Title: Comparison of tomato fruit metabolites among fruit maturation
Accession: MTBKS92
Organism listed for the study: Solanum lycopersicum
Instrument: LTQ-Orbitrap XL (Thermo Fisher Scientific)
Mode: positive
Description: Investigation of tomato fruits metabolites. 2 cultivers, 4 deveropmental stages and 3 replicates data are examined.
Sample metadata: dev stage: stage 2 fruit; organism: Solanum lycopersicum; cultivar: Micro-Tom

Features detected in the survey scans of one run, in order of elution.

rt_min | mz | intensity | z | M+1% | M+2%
12.31 | 102.091 | 1.3e6 | - | - | -
12.37 | 102.091 | 1.3e6 | - | - | -
12.40 | 540.229 | 1.0e6 | 1 | 23 | 3
12.55 | 307.176 | 3.3e6 | 1 | 15 | 1
12.66 | 408.223 | 4.2e5 | 1 | 20 | -
12.76 | 102.091 | 1.3e6 | - | - | -
12.79 | 464.176 | 1.9e6 | 1 | 21 | 2
12.82 | 219.149 | 5.3e5 | 1 | 14 | -
12.91 | 145.050 | 8.0e5 | 1 | 6 | -
12.94 | 376.038 | 2.5e6 | 1 | 17 | 98
12.94 | 127.039 | 6.0e5 | 1 | 5 | -
12.94 | 194.081 | 5.0e5 | 1 | 10 | -
12.94 | 130.050 | 4.2e5 | - | - | -
13.00 | 102.091 | 1.4e6 | - | - | -
13.06 | 434.202 | 1.5e6 | 1 | 20 | 2
13.12 | 339.107 | 4.7e5 | 1 | 15 | -
13.22 | 102.091 | 1.3e6 | - | - | -
13.35 | 492.186 | 7.0e5 | 1 | 28 | 3
13.35 | 474.176 | 6.6e5 | 1 | 27 | -
13.45 | 412.218 | 4.9e5 | 1 | 19 | -
13.48 | 102.091 | 1.2e6 | - | - | -
13.58 | 757.219 | 4.8e5 | 1 | 39 | 9
13.61 | 102.091 | 1.3e6 | - | - | -
13.61 | 321.192 | 7.1e5 | 1 | 15 | -
13.77 | 420.223 | 5.1e5 | - | - | -
13.77 | 258.170 | 4.3e5 | - | - | -
13.83 | 127.039 | 5.7e5 | - | - | -
13.86 | 145.050 | 9.3e5 | - | - | -
13.89 | 379.038 | 3.9e5 | - | - | -
13.94 | 102.091 | 1.3e6 | - | - | -
13.94 | 380.032 | 7.9e5 | - | - | -
13.94 | 130.050 | 4.5e5 | - | - | -
14.02 | 102.091 | 1.3e6 | - | - | -
14.05 | 145.050 | 1.2e6 | - | - | -
14.10 | 102.091 | 1.1e6 | - | - | -
14.13 | 194.081 | 6.0e5 | - | - | -
14.26 | 127.039 | 9.0e5 | - | - | -
14.34 | 145.050 | 1.3e6 | 1 | 7 | -
14.37 | 230.102 | 4.1e5 | - | - | -
14.40 | 422.202 | 1.2e6 | 1 | 20 | 2
14.40 | 102.091 | 1.2e6 | - | - | -
14.40 | 243.123 | 4.2e5 | 1 | 11 | -
14.42 | 127.039 | 8.6e5 | 1 | 7 | -
14.46 | 102.091 | 1.7e6 | - | - | -
14.55 | 374.145 | 6.5e5 | 1 | 16 | -
14.58 | 102.091 | 1.7e6 | 1 | 6 | -
14.65 | 102.091 | 1.5e6 | 1 | 6 | -
15.04 | 235.180 | 5.0e6 | 1 | 15 | 1
15.13 | 189.127 | 5.2e5 | - | - | -
15.20 | 420.223 | 1.7e6 | 1 | 19 | 1
15.20 | 102.091 | 1.3e6 | - | - | -
15.20 | 258.170 | 9.0e5 | 1 | 13 | -
15.23 | 490.228 | 3.0e6 | 1 | 25 | 3
15.23 | 473.202 | 1.1e6 | 1 | 21 | -
15.23 | 189.127 | 1.1e6 | 1 | 14 | -
15.23 | 225.149 | 4.9e5 | 1 | 14 | -
15.23 | 455.191 | 4.2e5 | 1 | 25 | -
15.29 | 430.255 | 7.6e5 | 1 | 22 | -
15.32 | 378.176 | 5.7e5 | 1 | 17 | -
15.32 | 361.149 | 5.6e5 | 1 | 16 | -
15.38 | 145.050 | 8.3e5 | - | - | -
15.38 | 194.081 | 5.5e5 | 1 | 10 | -
15.38 | 130.050 | 4.3e5 | - | - | -
15.43 | 291.098 | 3.0e6 | 1 | 14 | 1
15.45 | 127.039 | 6.1e5 | - | - | -
15.59 | 473.202 | 5.8e5 | 1 | 24 | -
15.64 | 102.091 | 1.3e6 | - | - | -
15.67 | 145.050 | 1.1e6 | - | - | -
15.67 | 230.102 | 4.4e5 | - | - | -
15.69 | 102.091 | 1.2e6 | - | - | -
15.78 | 102.091 | 1.3e6 | - | - | -
15.81 | 394.095 | 2.2e6 | 1 | 19 | 4
15.81 | 273.076 | 8.7e5 | 1 | 18 | -
15.92 | 268.202 | 1.2e6 | 1 | 14 | -
16.01 | 858.266 | 4.9e5 | 1 | 40 | 10
16.07 | 354.176 | 5.3e5 | 1 | 16 | -
16.25 | 102.091 | 1.2e6 | - | - | -
16.25 | 145.050 | 9.6e5 | - | - | -
16.25 | 127.039 | 6.2e5 | - | - | -
16.25 | 194.081 | 5.1e5 | 1 | 10 | -
16.25 | 230.102 | 3.9e5 | - | - | -
16.40 | 102.091 | 1.3e6 | - | - | -
16.44 | 533.259 | 4.2e5 | 1 | 32 | 4
16.52 | 145.049 | 1.0e6 | - | - | -
16.52 | 127.039 | 7.2e5 | - | - | -
16.58 | 743.203 | 6.2e6 | 1 | 35 | 9
16.58 | 611.161 | 6.7e5 | 1 | 29 | 6
16.66 | 268.202 | 3.5e6 | 1 | 14 | 1
16.66 | 145.050 | 1.1e6 | 1 | 7 | -
16.68 | 444.223 | 1.0e6 | 1 | 23 | 2
16.68 | 265.143 | 7.1e5 | 1 | 17 | -
16.68 | 247.133 | 5.6e5 | 1 | 16 | -
16.71 | 427.196 | 8.3e5 | 1 | 23 | -
16.82 | 230.102 | 4.4e5 | - | - | -
16.84 | 695.365 | 3.1e6 | 1 | 38 | 8
16.84 | 102.091 | 1.1e6 | - | - | -
16.92 | 623.315 | 6.1e5 | 2 | 57 | -
16.95 | 538.228 | 5.7e5 | 1 | 26 | -
16.98 | 611.161 | 5.1e5 | 1 | 31 | 5
17.14 | 446.181 | 1.0e6 | 1 | 26 | 3
17.14 | 284.128 | 5.6e5 | 1 | 19 | -
17.23 | 145.050 | 7.7e5 | - | - | -
17.29 | 102.091 | 1.2e6 | - | - | -
17.29 | 230.102 | 4.1e5 | - | - | -
17.32 | 400.244 | 1.9e6 | 1 | 21 | 1
17.37 | 436.218 | 1.4e6 | 1 | 20 | 2
17.40 | 580.159 | 8.7e5 | 1 | 27 | 5
17.55 | 102.091 | 1.2e6 | - | - | -
17.55 | 476.191 | 3.9e5 | 1 | 27 | -
17.62 | 611.160 | 2.6e7 | 1 | 30 | 7
17.62 | 599.197 | 1.5e6 | 1 | 32 | 6
17.62 | 1221.315 | 5.8e5 | 1 | 59 | 22
17.64 | 303.050 | 2.4e6 | 1 | 14 | 1
17.64 | 465.103 | 1.3e6 | 1 | 20 | 2
17.80 | 102.091 | 1.0e6 | - | - | -
17.86 | 102.091 | 1.2e6 | - | - | -
17.95 | 436.218 | 3.9e5 | 1 | 19 | -
17.99 | 727.208 | 1.9e6 | 1 | 35 | 8
18.02 | 476.191 | 1.2e6 | 1 | 25 | 2
18.07 | 127.039 | 5.3e5 | - | - | -
18.07 | 312.123 | 5.2e5 | 1 | 19 | -
18.16 | 145.050 | 9.4e5 | - | - | -
18.19 | 725.347 | 4.9e5 | 2 | 65 | -
18.22 | 102.091 | 1.2e6 | - | - | -
18.22 | 643.312 | 5.8e5 | 2 | 62 | -
18.34 | 127.039 | 5.6e5 | - | - | -
18.39 | 194.081 | 5.6e5 | - | - | -
18.53 | 145.050 | 1.1e6 | - | - | -
18.56 | 644.320 | 1.2e7 | 2 | 67 | -
18.56 | 814.458 | 7.0e6 | 1 | 47 | 12
18.56 | 295.102 | 2.1e6 | 1 | 12 | 2
18.56 | 457.155 | 1.7e6 | 1 | 19 | 3
18.56 | 652.405 | 1.5e6 | 1 | 35 | 8
18.56 | 325.113 | 9.1e5 | 1 | 13 | -
18.56 | 554.780 | 4.7e5 | 2 | 60 | -
18.56 | 1271.109 | 3.9e5 | 1 | 41 | -
18.58 | 1270.606 | 1.8e6 | 1 | 69 | 23
18.58 | 725.347 | 4.5e5 | 2 | 78 | -
18.61 | 127.039 | 6.6e5 | - | - | -
18.82 | 632.320 | 4.4e5 | 2 | 60 | -
18.88 | 476.212 | 4.5e5 | 1 | 20 | -
18.97 | 145.050 | 9.7e5 | - | - | -
18.99 | 127.039 | 6.2e5 | 1 | 8 | -
19.13 | 127.039 | 5.3e5 | - | - | -
19.16 | 102.091 | 1.1e6 | - | - | -
19.24 | 127.039 | 5.8e5 | - | - | -
19.46 | 595.166 | 7.6e6 | 1 | 29 | 6
19.46 | 287.055 | 7.1e5 | 1 | 17 | -
19.46 | 538.228 | 4.3e5 | 1 | 26 | 4
19.46 | 449.108 | 4.1e5 | 1 | 21 | -
19.59 | 594.400 | 5.8e5 | 1 | 37 | 5
19.59 | 534.291 | 4.9e5 | 2 | 56 | -
19.65 | 127.039 | 5.6e5 | - | - | -
19.68 | 295.102 | 6.6e5 | 1 | 11 | -
19.71 | 644.320 | 3.1e6 | 2 | 65 | -
19.71 | 814.458 | 2.0e6 | 1 | 44 | 11
19.71 | 102.091 | 1.0e6 | - | - | -
19.71 | 230.102 | 6.1e5 | - | - | -
19.71 | 457.155 | 5.3e5 | 1 | 21 | -
19.71 | 1270.607 | 4.2e5 | 1 | 70 | 25
19.71 | 652.405 | 4.0e5 | 1 | 37 | 7
19.77 | 499.123 | 9.9e5 | 1 | 25 | 4
19.92 | 145.050 | 8.7e5 | - | - | -
19.95 | 841.350 | 1.7e6 | 1 | 44 | 11
20.15 | 127.039 | 5.1e5 | - | - | -
20.30 | 725.346 | 5.7e6 | 2 | 71 | -
20.30 | 976.511 | 2.6e6 | 1 | 53 | 15
20.30 | 1432.659 | 6.6e5 | 1 | 70 | 30
20.37 | 643.312 | 5.4e6 | 2 | 66 | -
20.37 | 812.443 | 3.7e6 | 1 | 45 | 3
20.37 | 295.102 | 1.7e6 | 1 | 12 | 2
20.37 | 457.155 | 1.4e6 | 1 | 19 | 2
20.37 | 1268.591 | 9.9e5 | 1 | 76 | 49
20.39 | 650.390 | 7.3e5 | 1 | 37 | -
20.45 | 592.384 | 4.7e5 | 1 | 38 | -
20.45 | 533.283 | 4.3e5 | 2 | 57 | -
20.52 | 659.325 | 2.8e6 | 2 | 63 | -
20.52 | 102.091 | 1.1e6 | - | - | -
20.64 | 653.325 | 3.7e6 | 2 | 63 | -
20.64 | 900.495 | 5.1e5 | 1 | 48 | 18
20.66 | 832.469 | 1.7e6 | 1 | 43 | 11
20.68 | 645.824 | 1.8e6 | 1 | 6 | -
20.68 | 141.179 | 1.3e6 | - | - | -
20.71 | 141.290 | 1.7e6 | - | - | -
20.71 | 163.060 | 9.9e5 | 1 | 8 | -
20.71 | 145.050 | 9.1e5 | 1 | 9 | -
20.71 | 488.759 | 4.8e5 | - | - | -
20.71 | 662.765 | 4.7e5 | - | - | -
20.73 | 490.353 | 5.8e5 | 1 | 23 | -
20.73 | 127.039 | 5.6e5 | - | - | -
20.73 | 141.402 | 4.6e5 | - | - | -
20.75 | 1108.554 | 1.4e6 | 1 | 56 | 17
20.75 | 563.294 | 8.6e5 | 2 | 63 | -
20.75 | 634.395 | 8.3e5 | 1 | 44 | 9
20.75 | 569.786 | 4.5e5 | 2 | 61 | -
20.75 | 554.288 | 4.1e5 | - | - | -
20.78 | 1270.606 | 3.2e7 | 1 | 78 | 25
20.78 | 814.458 | 3.0e7 | 1 | 44 | 12
20.78 | 644.320 | 2.4e7 | 2 | 65 | -
20.78 | 1271.107 | 1.7e7 | 2 | 149 | -
